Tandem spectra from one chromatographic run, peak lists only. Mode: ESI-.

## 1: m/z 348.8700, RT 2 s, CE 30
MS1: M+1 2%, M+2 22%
248.9737 100
348.8703 7

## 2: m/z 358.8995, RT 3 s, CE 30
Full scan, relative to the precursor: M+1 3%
101.8833 1
112.9846 2
116.8429 1
116.9336 74
220.9526 4
220.9662 6
248.9736 100
276.9197 1
314.9095 9
342.8445 1

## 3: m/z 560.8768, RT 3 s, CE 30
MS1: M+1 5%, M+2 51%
77.8774 8
155.9456 7
162.9666 8
220.9440 36
220.9587 22
248.9737 100
337.9066 73
411.8319 9
471.9434 22
513.2322 7

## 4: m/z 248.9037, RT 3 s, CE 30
248.9433 1
248.9494 1
248.9737 100
248.9972 1
249.0044 1

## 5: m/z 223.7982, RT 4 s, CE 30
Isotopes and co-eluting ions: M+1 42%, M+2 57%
72.0740 1
112.9847 2
123.9012 100
124.9044 2
125.8989 84
126.0298 1
139.8961 2
156.8915 1
171.9799 2
223.7983 77

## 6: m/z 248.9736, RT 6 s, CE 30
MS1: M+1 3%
221.8245 1
248.9736 100

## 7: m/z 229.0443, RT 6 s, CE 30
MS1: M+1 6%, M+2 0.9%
68.9945 26
112.9846 100
132.9908 1
182.9882 10

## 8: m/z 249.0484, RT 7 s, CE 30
248.9431 1
248.9494 1
248.9736 100
248.9973 1
249.0459 1

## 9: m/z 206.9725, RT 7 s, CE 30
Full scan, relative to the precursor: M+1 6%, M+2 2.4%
118.9920 16
121.0285 2
162.9823 100
206.9726 28

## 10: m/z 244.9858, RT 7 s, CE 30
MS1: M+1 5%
50.0481 1
64.9946 2
89.1009 2
148.8816 1
163.1188 1
170.8975 1
180.9889 100
189.1241 2

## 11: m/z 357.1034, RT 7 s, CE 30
68.9945 2
112.9846 10
114.9353 76
248.9736 100
312.9113 9

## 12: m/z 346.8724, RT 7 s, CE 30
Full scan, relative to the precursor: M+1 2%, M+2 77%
248.9736 100
257.9391 2
346.8723 7

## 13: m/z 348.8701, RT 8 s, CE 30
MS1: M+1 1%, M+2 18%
248.9736 100
257.9397 1
348.8701 6

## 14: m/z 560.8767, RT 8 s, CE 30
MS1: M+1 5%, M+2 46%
248.9735 100
263.3097 3
337.9067 60
354.2799 3
471.9434 14

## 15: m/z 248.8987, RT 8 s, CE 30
248.9015 1
248.9433 1
248.9494 1
248.9736 100
249.0042 1

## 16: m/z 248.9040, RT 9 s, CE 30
248.9432 1
248.9494 1
248.9736 100
248.9972 1
249.0042 1
249.0442 1

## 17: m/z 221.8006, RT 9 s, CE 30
123.8761 1
123.9011 100
198.8895 1
221.8006 46

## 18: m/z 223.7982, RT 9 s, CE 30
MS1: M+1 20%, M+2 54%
73.8908 1
97.0164 1
123.9011 100
125.8989 85
139.8963 2
154.1860 1
180.1010 1
223.7981 90

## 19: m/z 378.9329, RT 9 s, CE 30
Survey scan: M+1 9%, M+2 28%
152.0128 4
163.8194 4
174.9556 9
217.9345 5
222.2659 16
222.2825 7
225.1441 6
248.9736 100
290.0002 35
378.9331 12

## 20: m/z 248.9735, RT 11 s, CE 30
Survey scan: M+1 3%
248.8990 1
248.9428 1
248.9495 1
248.9736 100
248.9972 1
249.0038 1

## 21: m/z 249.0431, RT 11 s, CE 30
248.9435 1
248.9736 100
249.0045 1

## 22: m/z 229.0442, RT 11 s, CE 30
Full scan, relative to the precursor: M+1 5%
68.9946 24
112.9846 100
132.9910 2
182.9882 9

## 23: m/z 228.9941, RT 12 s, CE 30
68.9945 25
112.9846 100
132.9908 1
182.9882 8

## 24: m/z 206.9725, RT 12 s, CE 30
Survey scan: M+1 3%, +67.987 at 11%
118.9920 17
162.9822 100
206.9725 31

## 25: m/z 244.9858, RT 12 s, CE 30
55.9094 1
65.9520 1
94.9329 1
146.9076 3
150.9559 1
175.8463 1
180.9889 100
225.1386 1

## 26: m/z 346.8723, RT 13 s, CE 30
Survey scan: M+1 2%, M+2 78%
248.9736 100
257.9394 2
346.8724 6

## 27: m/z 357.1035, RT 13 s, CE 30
68.9945 2
112.9846 11
114.9353 77
121.0285 1
248.9737 100
312.9113 9

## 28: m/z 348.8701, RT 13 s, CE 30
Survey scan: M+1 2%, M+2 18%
248.9736 100
348.8700 7

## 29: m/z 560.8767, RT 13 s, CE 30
94.9872 3
96.0930 3
158.9257 3
220.9564 7
220.9776 4
248.9736 100
267.7888 3
289.1625 4
337.9067 73
471.9428 16

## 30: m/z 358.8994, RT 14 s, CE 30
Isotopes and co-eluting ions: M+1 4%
116.9335 71
248.9734 100
314.9093 9

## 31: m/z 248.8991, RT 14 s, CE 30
248.9021 1
248.9436 1
248.9736 100
249.0044 1

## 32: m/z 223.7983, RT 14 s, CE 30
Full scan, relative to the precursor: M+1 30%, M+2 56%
73.9893 2
89.0118 2
99.0380 2
102.9170 1
123.9012 100
124.9042 3
125.8990 84
144.1757 2
175.0207 2
223.7983 96

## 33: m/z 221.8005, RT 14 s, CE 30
80.9440 1
123.9011 100
125.0769 1
221.8005 44

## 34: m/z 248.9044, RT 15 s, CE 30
248.9438 1
248.9736 100
249.0045 1

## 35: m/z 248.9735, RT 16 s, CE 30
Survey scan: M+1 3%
248.9435 1
248.9736 100
249.0044 1
249.0468 1

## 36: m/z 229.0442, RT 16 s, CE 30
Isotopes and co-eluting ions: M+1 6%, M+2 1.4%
68.9945 24
112.9846 100
132.9909 1
182.9881 9

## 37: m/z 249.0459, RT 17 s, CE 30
248.9433 1
248.9736 100
249.0043 1
249.0463 1

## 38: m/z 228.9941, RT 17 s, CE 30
68.9945 25
112.9846 100
132.9908 2
182.9882 9

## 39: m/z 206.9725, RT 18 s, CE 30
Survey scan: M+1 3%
118.9921 17
162.9823 100
206.9726 30

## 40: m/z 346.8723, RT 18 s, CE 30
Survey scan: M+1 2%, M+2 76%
248.9736 100
257.9392 2
346.8723 7

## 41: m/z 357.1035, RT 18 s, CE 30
68.9945 2
112.9846 11
114.9353 74
248.9736 100
312.9113 8

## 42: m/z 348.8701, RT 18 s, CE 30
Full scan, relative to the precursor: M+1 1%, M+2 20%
248.9736 100
348.8700 6

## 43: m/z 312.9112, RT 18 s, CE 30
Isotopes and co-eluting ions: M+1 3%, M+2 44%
114.9353 82
248.9736 100
312.9115 1

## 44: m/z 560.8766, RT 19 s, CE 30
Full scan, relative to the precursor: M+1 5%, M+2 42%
68.0828 5
171.2024 4
203.8580 4
248.9735 100
276.8037 4
311.6625 4
337.9068 70
471.9461 9

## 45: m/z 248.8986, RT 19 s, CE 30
248.9428 1
248.9494 1
248.9735 100
248.9973 1

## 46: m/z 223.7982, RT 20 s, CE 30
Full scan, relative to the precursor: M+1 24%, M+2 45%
51.9736 1
63.9441 2
78.0057 1
112.9845 2
123.9011 100
124.9047 2
125.8989 89
139.8961 2
208.7591 2
223.7983 90

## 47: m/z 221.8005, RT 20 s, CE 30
61.0339 1
76.9501 1
123.9011 100
162.8384 1
178.8150 1
221.8004 49

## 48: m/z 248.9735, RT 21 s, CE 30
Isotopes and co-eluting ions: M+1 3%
248.8998 1
248.9431 1
248.9736 100
249.0041 1

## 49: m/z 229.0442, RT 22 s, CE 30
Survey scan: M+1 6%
68.9946 23
112.9846 100
132.9910 2
182.9882 9

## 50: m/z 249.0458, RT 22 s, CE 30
248.9434 1
248.9736 100
249.0042 1
249.0457 1

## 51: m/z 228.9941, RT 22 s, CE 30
68.9945 25
112.9846 100
132.9909 1
182.9881 10

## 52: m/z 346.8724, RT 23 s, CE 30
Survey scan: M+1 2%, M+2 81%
248.9735 100
257.9395 1
346.8723 6

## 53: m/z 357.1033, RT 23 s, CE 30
68.9945 2
112.9846 9
114.9353 79
121.0284 1
248.9736 100
312.9112 9

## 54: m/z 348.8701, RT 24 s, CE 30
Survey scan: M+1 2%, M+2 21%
248.9736 100
257.9393 1
348.8700 6

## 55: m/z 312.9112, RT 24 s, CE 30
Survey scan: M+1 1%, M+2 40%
114.9353 84
223.1338 1
248.9736 100
312.9109 1

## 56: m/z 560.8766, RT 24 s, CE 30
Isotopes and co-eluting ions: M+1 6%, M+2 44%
71.9293 4
184.9495 4
214.9797 4
224.9030 8
224.9153 8
248.9737 100
319.3898 4
337.9070 64
471.9431 11

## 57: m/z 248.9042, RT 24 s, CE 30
248.9437 1
248.9736 100
249.0045 1

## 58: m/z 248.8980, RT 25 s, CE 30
248.9435 1
248.9496 1
248.9736 100
249.0045 1

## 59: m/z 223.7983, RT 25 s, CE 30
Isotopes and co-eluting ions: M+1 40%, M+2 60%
112.9846 2
123.9011 100
125.8707 1
125.8988 81
126.0298 2
143.0019 1
176.0400 2
221.8168 2
221.8287 6
223.7982 83

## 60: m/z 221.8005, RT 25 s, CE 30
68.0555 1
123.9011 100
151.1794 1
221.8005 47

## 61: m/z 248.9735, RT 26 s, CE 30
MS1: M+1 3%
248.9428 1
248.9495 1
248.9736 100
249.0040 1
249.0454 1

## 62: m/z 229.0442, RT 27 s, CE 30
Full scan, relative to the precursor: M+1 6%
68.9945 25
112.9846 100
132.9908 2
182.9882 10

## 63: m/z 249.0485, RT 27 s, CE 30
248.8984 1
248.9428 1
248.9494 1
248.9736 100
248.9973 1
249.0038 1

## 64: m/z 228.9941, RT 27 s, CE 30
68.9945 25
112.9845 100
132.9909 1
182.9881 10

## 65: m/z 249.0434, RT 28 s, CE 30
248.9434 1
248.9735 100
249.0044 1

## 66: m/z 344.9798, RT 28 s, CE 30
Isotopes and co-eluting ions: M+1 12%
52.9430 13
72.9715 14
149.1359 15
153.0728 15
193.0844 14
280.9835 100

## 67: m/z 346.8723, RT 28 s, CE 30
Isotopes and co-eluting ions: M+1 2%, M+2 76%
248.9736 100
257.9396 2
346.8723 7

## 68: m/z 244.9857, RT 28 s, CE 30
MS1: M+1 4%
75.0395 1
112.9847 2
117.9167 1
134.9844 1
139.8440 1
150.9363 2
167.2018 2
180.9889 100

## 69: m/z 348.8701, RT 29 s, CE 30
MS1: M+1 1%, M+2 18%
248.9735 100
348.8700 7

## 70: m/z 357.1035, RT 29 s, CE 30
68.9946 3
112.9846 11
114.9353 80
248.9736 100
312.9112 10

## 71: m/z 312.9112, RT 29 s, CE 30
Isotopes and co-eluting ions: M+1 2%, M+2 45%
114.9353 86
248.9735 100
312.9114 1

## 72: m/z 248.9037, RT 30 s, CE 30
248.9433 1
248.9735 100
249.0044 1
249.0461 1

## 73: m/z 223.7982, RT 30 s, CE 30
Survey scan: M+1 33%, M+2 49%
103.9288 2
123.9011 100
125.8989 85
139.8961 3
143.8909 2
153.0690 1
223.7982 86

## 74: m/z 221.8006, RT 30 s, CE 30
112.9845 2
123.9011 100
156.0921 2
221.8004 50

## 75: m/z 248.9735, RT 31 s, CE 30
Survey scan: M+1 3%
248.9432 1
248.9735 100
248.9972 1
249.0041 1

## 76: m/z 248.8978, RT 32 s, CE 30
248.9426 1
248.9495 1
248.9736 100
248.9974 1
249.0036 1
249.0485 1

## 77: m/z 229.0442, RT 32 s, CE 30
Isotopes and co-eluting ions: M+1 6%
68.9945 25
112.9846 100
132.9909 2
182.9882 9

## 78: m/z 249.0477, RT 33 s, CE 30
248.9012 1
248.9432 1
248.9494 1
248.9736 100
248.9972 1
249.0042 1

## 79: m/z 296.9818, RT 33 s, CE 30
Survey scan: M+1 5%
68.9946 17
105.9169 1
112.9846 100
123.8864 1
158.9927 1
185.0144 1
214.1172 1
224.8827 2
227.8250 1

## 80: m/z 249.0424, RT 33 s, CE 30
248.9429 1
248.9494 1
248.9736 100
248.9972 1
249.0035 1

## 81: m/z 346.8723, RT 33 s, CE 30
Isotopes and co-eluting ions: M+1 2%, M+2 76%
248.9735 100
257.9397 2
346.8722 7

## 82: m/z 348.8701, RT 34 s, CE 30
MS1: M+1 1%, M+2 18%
248.9736 100
348.8702 6

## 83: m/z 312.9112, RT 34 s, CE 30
114.9352 79
223.1396 1
248.9735 100

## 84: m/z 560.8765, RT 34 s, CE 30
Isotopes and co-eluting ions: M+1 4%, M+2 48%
91.9281 5
158.0659 5
234.1739 5
248.0454 4
248.9734 100
282.9563 5
337.9065 75
360.0554 5
408.6837 5
471.9420 18

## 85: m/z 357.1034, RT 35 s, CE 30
68.9946 2
112.9846 12
114.9353 77
121.0285 1
248.9736 100
312.9113 9

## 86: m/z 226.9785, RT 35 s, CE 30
68.9945 23
112.9846 100
126.9041 3
127.0142 2
127.8964 11
130.9828 1
139.8963 3
141.8941 4
158.9778 3
224.9003 2

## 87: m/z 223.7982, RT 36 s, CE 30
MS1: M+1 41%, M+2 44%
63.9923 2
104.0723 2
121.9059 3
123.9011 100
125.8989 73
165.9098 2
199.9228 2
223.7982 85

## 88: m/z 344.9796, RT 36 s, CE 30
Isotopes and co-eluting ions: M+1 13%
65.0552 18
88.0385 16
92.0233 16
102.1133 22
208.7570 18
255.9953 18
280.9841 100

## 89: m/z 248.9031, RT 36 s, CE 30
248.9433 1
248.9495 1
248.9736 100
248.9972 1
249.0042 1
249.0448 1

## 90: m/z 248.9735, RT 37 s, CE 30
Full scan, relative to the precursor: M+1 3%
248.8999 1
248.9438 1
248.9736 100
249.0043 1

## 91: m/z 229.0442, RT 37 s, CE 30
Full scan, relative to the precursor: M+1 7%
68.9945 26
112.9845 100
132.9909 1
182.9882 9

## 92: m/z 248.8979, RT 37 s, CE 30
62.2425 100

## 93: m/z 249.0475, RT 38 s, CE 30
248.9014 1
248.9438 1
248.9736 100
249.0045 1

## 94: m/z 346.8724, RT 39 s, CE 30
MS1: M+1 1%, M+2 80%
248.9735 100
257.9394 2
346.8723 6

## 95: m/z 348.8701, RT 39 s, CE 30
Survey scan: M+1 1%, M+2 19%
248.9735 100
348.8698 6

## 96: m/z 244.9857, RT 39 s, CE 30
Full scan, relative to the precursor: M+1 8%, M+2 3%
51.9485 1
112.0850 1
146.9075 2
180.9889 100
244.9856 2

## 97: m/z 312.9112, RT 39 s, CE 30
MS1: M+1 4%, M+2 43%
114.9352 84
248.9735 100
312.9109 1

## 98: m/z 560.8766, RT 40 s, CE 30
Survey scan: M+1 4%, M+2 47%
159.0251 7
220.9392 16
220.9538 43
248.9735 100
268.9954 7
285.0459 8
337.9067 85
400.0190 9
471.9452 16
556.6429 7

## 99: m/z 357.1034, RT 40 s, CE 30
68.9945 3
112.9845 13
114.9353 77
248.9735 100
312.9110 8

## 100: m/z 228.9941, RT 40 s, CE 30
68.9945 24
112.9845 100
132.9908 1
182.9881 9

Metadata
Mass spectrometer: Thermo Q Exactive HF-X Orbitrap
Preparation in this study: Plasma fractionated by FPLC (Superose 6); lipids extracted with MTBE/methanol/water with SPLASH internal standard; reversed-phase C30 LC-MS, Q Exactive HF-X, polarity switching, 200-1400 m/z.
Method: reversed phase C30, polarity switching
Run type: pooled QC
Run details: sec fraction: QC Pool; chromatography: Reversed phase; Thermo Accucore C30 (150 x 2.1 mm, 2.6 µm); sample source: Plasma VLDL Fraction
Title: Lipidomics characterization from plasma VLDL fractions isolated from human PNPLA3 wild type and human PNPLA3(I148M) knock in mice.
